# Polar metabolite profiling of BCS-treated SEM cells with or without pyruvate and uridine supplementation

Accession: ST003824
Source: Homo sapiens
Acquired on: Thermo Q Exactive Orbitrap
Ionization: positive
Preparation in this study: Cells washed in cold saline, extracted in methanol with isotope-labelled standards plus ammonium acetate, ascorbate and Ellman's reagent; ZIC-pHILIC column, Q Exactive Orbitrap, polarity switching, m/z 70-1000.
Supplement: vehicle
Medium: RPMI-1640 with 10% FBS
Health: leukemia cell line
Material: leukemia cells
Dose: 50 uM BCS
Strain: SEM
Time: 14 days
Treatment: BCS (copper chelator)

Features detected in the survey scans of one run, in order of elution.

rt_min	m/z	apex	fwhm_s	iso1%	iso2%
19.77	141.051	4.1e4	67	-	-
19.79	119.039	7.2e4	67	-	-
19.79	190.050	6.6e4	95	-	-
19.79	274.944	5.2e4	42	-	-
19.82	296.925	1.3e5	45	-	-
19.82	186.944	7.4e4	45	-	-
19.82	211.096	6.8e4	95	-	-
19.85	241.154	5.0e4	77	-	-
19.87	161.050	1.1e5	67	-	-
19.90	164.067	1.4e5	70	-	-
19.90	193.143	1.1e5	114	-	-
19.90	104.070	1.0e5	92	-	-
19.90	274.994	5.7e4	42	-	-
19.90	221.016	4.1e4	53	-	-
19.93	198.001	8.9e4	53	-	-
19.93	234.076	6.4e4	48	-	-
19.93	273.960	6.2e4	39	-	-
19.93	375.935	4.7e4	34	-	-
19.93	212.149	4.6e4	98	-	-
19.93	174.001	4.4e4	53	-	-
19.95	197.017	1.2e5	53	-	-
19.95	183.101	5.5e4	99	-	-
19.98	123.040	1.9e5	77	-	-
19.98	374.901	1.4e5	39	-	-
19.98	188.175	8.7e4	17	-	-
